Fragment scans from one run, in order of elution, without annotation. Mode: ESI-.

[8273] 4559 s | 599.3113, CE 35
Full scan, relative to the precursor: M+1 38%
60-100%: m/z 581.238
25-60%: m/z 241.067
5-25%: m/z 417.174, 419.417, 437.259, 503.415, 524.338, 531.447, 553.930, 555.097, 563.206, 564.664, 581.899
0-5%: m/z 532.130, 541.327, 562.339, 576.211

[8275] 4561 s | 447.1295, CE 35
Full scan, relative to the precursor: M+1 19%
60-100%: m/z 417.163
25-60%: m/z 148.930, 347.181, 418.231, 432.243
5-25%: m/z 158.914, 179.017, 241.109, 267.280, 348.092, 411.932, 419.227, 431.442, 433.437
0-5%: m/z 297.235, 312.326, 338.157, 401.384, 409.377, 429.329, 430.352

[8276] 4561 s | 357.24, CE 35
60-100%: m/z 339.266
5-25%: m/z 323.264, 341.365

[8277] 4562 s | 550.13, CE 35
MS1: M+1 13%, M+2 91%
60-100%: m/z 219.895, 454.314, 514.148
5-25%: m/z 201.892, 463.501, 504.153, 512.117
0-5%: m/z 233.048, 460.386

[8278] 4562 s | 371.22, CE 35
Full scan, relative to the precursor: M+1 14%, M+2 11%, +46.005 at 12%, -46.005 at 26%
60-100%: m/z 353.320
5-25%: m/z 325.073

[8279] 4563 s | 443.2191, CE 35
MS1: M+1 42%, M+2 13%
60-100%: m/z 353.351, 363.193, 406.385, 407.265, 408.309, 425.227
25-60%: m/z 339.282, 385.300, 397.065, 399.237
5-25%: m/z 185.075, 251.112, 260.908, 285.117, 297.357, 335.077, 359.016, 381.256, 387.961, 401.310, 423.449, 429.145

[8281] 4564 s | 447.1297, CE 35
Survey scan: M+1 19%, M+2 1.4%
60-100%: m/z 347.138, 417.232
25-60%: m/z 148.958, 432.283
5-25%: m/z 158.893, 179.048, 241.060, 267.297, 348.139, 411.298, 418.222, 431.248, 433.317
0-5%: m/z 367.256

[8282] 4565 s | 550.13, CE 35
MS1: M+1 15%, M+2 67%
60-100%: m/z 219.915, 454.351, 514.159
25-60%: m/z 532.033
5-25%: m/z 201.766, 285.219, 465.234, 476.949, 532.965
0-5%: m/z 286.075, 476.285, 502.335, 506.961, 521.021

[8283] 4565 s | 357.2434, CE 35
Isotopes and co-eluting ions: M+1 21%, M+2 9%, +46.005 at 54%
60-100%: m/z 339.249
5-25%: m/z 323.320, 341.380

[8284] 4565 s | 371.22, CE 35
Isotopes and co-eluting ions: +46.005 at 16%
60-100%: m/z 353.307
5-25%: m/z 335.270
0-5%: m/z 326.793

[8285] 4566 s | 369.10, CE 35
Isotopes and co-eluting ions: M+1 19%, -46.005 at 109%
60-100%: m/z 323.175
5-25%: m/z 325.148, 351.286, 353.249

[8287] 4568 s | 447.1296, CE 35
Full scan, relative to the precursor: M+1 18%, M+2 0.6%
60-100%: m/z 148.971, 347.254, 417.264
25-60%: m/z 432.298
5-25%: m/z 158.919, 179.088, 240.988, 267.075, 411.237, 412.043, 418.206, 429.399, 431.335, 433.256
0-5%: m/z 367.209

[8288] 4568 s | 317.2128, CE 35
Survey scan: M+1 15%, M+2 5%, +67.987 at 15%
60-100%: m/z 299.244

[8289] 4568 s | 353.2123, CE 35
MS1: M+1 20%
60-100%: m/z 335.275
25-60%: m/z 337.252
5-25%: m/z 259.265, 309.203, 317.192
0-5%: m/z 293.154, 297.320, 315.955, 318.053, 325.013

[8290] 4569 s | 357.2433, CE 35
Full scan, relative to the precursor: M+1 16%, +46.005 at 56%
60-100%: m/z 339.273
5-25%: m/z 285.270, 321.063, 323.206, 341.391
0-5%: m/z 263.183

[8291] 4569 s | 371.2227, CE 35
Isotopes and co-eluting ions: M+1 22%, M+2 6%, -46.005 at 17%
60-100%: m/z 353.238
5-25%: m/z 317.206, 325.234, 327.013, 335.364
0-5%: m/z 229.090

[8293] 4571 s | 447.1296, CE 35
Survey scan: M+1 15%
60-100%: m/z 417.187
25-60%: m/z 148.989, 347.145
5-25%: m/z 158.865, 179.007, 241.109, 267.189, 418.233, 431.279, 432.233, 433.332
0-5%: m/z 367.282, 428.665

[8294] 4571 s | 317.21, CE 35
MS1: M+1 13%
60-100%: m/z 299.295

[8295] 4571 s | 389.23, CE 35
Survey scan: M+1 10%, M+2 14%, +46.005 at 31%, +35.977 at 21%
60-100%: m/z 371.204
25-60%: m/z 233.124, 261.193, 289.293, 353.284
5-25%: m/z 135.173, 162.906, 171.218, 201.129, 205.087, 259.093, 305.228, 315.225, 329.322, 341.176, 343.033, 345.294, 351.233, 352.118, 354.072, 373.182, 385.112

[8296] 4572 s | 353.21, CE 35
60-100%: m/z 335.301
25-60%: m/z 337.218
5-25%: m/z 257.253, 259.256, 309.146, 317.042
0-5%: m/z 243.036

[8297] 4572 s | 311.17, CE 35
60-100%: m/z 183.017
25-60%: m/z 293.243
5-25%: m/z 184.072, 225.879, 227.081, 249.174, 267.141
0-5%: m/z 217.061, 238.937

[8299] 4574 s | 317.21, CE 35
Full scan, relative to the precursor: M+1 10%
60-100%: m/z 299.263

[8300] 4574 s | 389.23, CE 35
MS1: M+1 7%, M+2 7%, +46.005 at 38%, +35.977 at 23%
60-100%: m/z 371.326
25-60%: m/z 233.253, 275.255
5-25%: m/z 190.964, 205.096, 243.158, 247.206, 251.227, 281.005, 282.986, 287.150, 289.166, 301.353, 308.374, 315.712, 343.185, 343.826, 345.253, 346.319, 354.108, 357.416, 373.121

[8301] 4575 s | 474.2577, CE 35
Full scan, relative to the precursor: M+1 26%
60-100%: m/z 277.286
5-25%: m/z 438.313, 456.197

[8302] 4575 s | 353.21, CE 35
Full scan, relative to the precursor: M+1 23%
60-100%: m/z 335.343
25-60%: m/z 259.187, 337.356
5-25%: m/z 307.203, 309.179, 315.915, 317.237, 336.714

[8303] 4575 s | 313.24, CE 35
60-100%: m/z 295.270
25-60%: m/z 185.024
5-25%: m/z 183.199, 195.239, 197.138, 215.157, 251.316, 253.291, 267.108, 269.176, 277.232, 283.302, 293.346

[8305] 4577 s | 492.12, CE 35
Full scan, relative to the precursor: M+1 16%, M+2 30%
60-100%: m/z 456.319
25-60%: m/z 454.219
5-25%: m/z 455.253

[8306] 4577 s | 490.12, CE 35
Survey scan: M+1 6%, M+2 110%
60-100%: m/z 454.188

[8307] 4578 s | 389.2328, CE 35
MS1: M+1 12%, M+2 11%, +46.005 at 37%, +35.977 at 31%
60-100%: m/z 371.254
25-60%: m/z 275.199, 353.172
5-25%: m/z 128.918, 171.136, 173.051, 205.163, 215.234, 219.136, 233.236, 247.164, 289.209, 315.375, 316.026, 329.160, 343.128, 344.899, 373.708
0-5%: m/z 301.320, 325.256, 345.791, 372.115

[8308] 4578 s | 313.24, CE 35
60-100%: m/z 295.169
25-60%: m/z 185.076
5-25%: m/z 183.037, 213.151, 215.112, 251.258, 267.239, 269.197, 277.168, 283.273, 285.338, 293.297, 297.010
0-5%: m/z 211.016, 243.119, 253.278, 271.191

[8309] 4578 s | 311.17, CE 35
60-100%: m/z 183.009, 293.290
5-25%: m/z 183.927, 197.110, 239.272, 240.784, 247.242, 264.932, 267.194
0-5%: m/z 198.120, 223.119, 226.216, 253.207, 270.950

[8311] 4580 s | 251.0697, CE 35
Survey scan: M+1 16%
60-100%: m/z 209.059, 222.140, 223.202
25-60%: m/z 160.849, 205.031, 207.225, 214.860, 233.074
5-25%: m/z 132.934, 148.859, 179.135, 189.007, 191.018, 192.955, 223.995, 235.237
0-5%: m/z 135.046, 176.854, 178.062

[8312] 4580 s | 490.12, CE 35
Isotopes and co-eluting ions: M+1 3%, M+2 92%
60-100%: m/z 454.178

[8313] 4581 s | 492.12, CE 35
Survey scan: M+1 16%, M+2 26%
60-100%: m/z 454.253, 456.228
25-60%: m/z 455.301

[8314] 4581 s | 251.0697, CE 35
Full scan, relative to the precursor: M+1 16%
60-100%: m/z 208.003, 209.250, 224.113
25-60%: m/z 196.210, 207.099, 215.876, 216.967, 222.103, 232.988, 234.129
5-25%: m/z 115.988, 123.005, 183.081, 204.902, 222.977

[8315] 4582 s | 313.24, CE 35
60-100%: m/z 295.210
5-25%: m/z 183.110, 185.047, 213.035, 215.068, 250.883, 253.275, 269.192, 270.906, 277.341, 293.348
0-5%: m/z 94.977, 169.213, 195.051, 283.268

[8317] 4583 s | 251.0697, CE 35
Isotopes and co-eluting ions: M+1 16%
60-100%: m/z 207.161, 214.933, 222.112, 223.154
25-60%: m/z 149.046, 207.923, 233.265, 235.270
5-25%: m/z 111.049, 124.990, 157.104, 166.959, 179.193, 182.983, 186.211, 195.200, 204.933, 213.230, 221.142, 224.042, 236.190, 249.245

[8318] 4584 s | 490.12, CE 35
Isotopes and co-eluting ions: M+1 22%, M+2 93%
60-100%: m/z 454.278

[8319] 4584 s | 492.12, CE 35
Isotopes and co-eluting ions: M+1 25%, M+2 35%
60-100%: m/z 456.240
25-60%: m/z 454.225
5-25%: m/z 455.268

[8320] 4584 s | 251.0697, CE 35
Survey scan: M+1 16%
60-100%: m/z 209.237, 214.886, 216.950, 222.079
25-60%: m/z 207.140, 208.117, 210.182, 222.904
5-25%: m/z 109.093, 110.071, 111.075, 137.040, 141.952, 148.981, 150.046, 152.038, 162.910, 177.910, 215.917, 231.227, 233.185
0-5%: m/z 189.160

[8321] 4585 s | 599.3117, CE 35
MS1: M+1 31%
60-100%: m/z 581.277
25-60%: m/z 283.283, 419.308
5-25%: m/z 241.064, 314.851, 315.930, 437.264, 443.213, 479.342, 512.191, 512.974, 536.721, 537.687, 563.165
0-5%: m/z 515.099, 555.038

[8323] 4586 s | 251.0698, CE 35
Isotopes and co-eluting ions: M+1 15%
60-100%: m/z 207.074, 223.150
25-60%: m/z 204.993, 207.996, 209.232, 214.896, 222.017
5-25%: m/z 136.933, 160.976, 165.037, 179.103, 181.230, 183.130, 189.080, 195.144, 196.186, 206.093, 216.055, 224.091, 233.196, 236.031
0-5%: m/z 82.946

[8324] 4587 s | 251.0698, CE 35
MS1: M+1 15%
60-100%: m/z 208.200, 223.107
25-60%: m/z 191.851, 207.244, 216.815, 224.210, 225.099, 233.930, 235.260
5-25%: m/z 149.068, 160.860, 162.951, 169.135, 170.044, 178.060, 195.963, 209.898, 210.941, 221.962, 233.277
0-5%: m/z 214.968, 215.749

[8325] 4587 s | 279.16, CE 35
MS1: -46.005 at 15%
60-100%: m/z 178.148, 207.208, 221.929, 235.155
25-60%: m/z 243.954, 261.952
5-25%: m/z 137.152, 179.138, 222.983, 232.937, 236.222, 242.989, 251.308, 259.074, 261.182
0-5%: m/z 112.984, 161.126

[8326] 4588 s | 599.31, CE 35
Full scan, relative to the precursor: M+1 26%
60-100%: m/z 581.495
25-60%: m/z 241.086, 283.355, 419.358
5-25%: m/z 437.436, 479.247, 509.421, 515.013, 537.541, 539.451, 541.209, 552.976, 561.472, 563.195, 584.616
0-5%: m/z 503.148, 554.473

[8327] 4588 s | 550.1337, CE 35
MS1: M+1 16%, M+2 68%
60-100%: m/z 454.198
25-60%: m/z 219.874, 514.188
5-25%: m/z 201.946, 437.758, 460.106, 482.084, 504.324, 532.269
0-5%: m/z 448.411, 505.696, 514.863

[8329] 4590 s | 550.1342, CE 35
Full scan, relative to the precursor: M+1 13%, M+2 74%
60-100%: m/z 454.201
25-60%: m/z 514.279
5-25%: m/z 201.852, 421.702, 531.703, 532.614
0-5%: m/z 280.133, 503.538, 512.008

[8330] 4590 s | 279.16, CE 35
60-100%: m/z 178.080, 207.207, 221.937, 235.123
25-60%: m/z 243.972, 261.107, 261.938
5-25%: m/z 136.992, 161.086, 188.984, 211.201, 233.224, 237.160, 242.912
0-5%: m/z 96.913, 99.029, 179.137, 198.919, 221.208, 249.279

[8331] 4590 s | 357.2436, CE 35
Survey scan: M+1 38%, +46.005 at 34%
60-100%: m/z 339.266
5-25%: m/z 277.275, 323.148, 341.414

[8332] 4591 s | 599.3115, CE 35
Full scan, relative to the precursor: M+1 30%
60-100%: m/z 419.294, 581.366
25-60%: m/z 240.986, 283.281, 437.361, 479.496
5-25%: m/z 525.388, 552.996, 571.558, 580.610
0-5%: m/z 371.180, 503.149, 555.570

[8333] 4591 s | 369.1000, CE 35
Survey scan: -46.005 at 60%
60-100%: m/z 323.090
25-60%: m/z 351.226
5-25%: m/z 325.349

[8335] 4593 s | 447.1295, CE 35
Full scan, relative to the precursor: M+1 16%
60-100%: m/z 417.289
25-60%: m/z 149.021, 158.923, 347.126, 411.245, 429.524, 432.240
5-25%: m/z 150.088, 179.050, 225.067, 330.212, 367.234, 390.215, 400.124, 401.461, 404.037, 409.201, 410.089, 412.229, 428.430, 431.279, 433.139

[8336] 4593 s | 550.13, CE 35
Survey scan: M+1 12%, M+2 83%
60-100%: m/z 219.913, 454.237
25-60%: m/z 514.041
5-25%: m/z 201.865, 514.827, 532.098
0-5%: m/z 478.023

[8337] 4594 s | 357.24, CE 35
60-100%: m/z 339.289
25-60%: m/z 277.270
5-25%: m/z 285.244, 323.397, 341.252
0-5%: m/z 299.226

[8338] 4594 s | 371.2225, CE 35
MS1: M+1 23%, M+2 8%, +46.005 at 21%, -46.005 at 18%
60-100%: m/z 353.302
5-25%: m/z 335.252, 355.168
0-5%: m/z 255.243

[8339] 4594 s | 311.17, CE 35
60-100%: m/z 182.948, 293.273
25-60%: m/z 183.960
5-25%: m/z 197.089, 197.976, 239.210, 247.219, 249.272, 269.221
0-5%: m/z 248.246, 251.016, 296.722

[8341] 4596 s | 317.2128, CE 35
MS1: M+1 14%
60-100%: m/z 299.243

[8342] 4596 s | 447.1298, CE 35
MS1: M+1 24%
60-100%: m/z 347.276, 417.211
25-60%: m/z 148.991, 224.934, 367.006, 411.394, 431.275, 432.250
5-25%: m/z 179.044, 241.022, 292.308, 373.672, 389.481, 399.309, 399.981, 400.933, 403.460, 404.722, 408.325, 409.653, 418.177, 419.298

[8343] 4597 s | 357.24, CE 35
60-100%: m/z 339.244
25-60%: m/z 277.210
5-25%: m/z 321.355, 323.277, 341.373

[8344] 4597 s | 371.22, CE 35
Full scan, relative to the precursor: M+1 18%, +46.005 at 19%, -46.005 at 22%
60-100%: m/z 353.307
5-25%: m/z 325.167, 327.077

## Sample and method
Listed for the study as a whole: food metagenome, blank sample
MS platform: LTQ-FT (Thermo Fisher Scientific)
Sample: organism: food metagenome; food: Liquid milk
Study: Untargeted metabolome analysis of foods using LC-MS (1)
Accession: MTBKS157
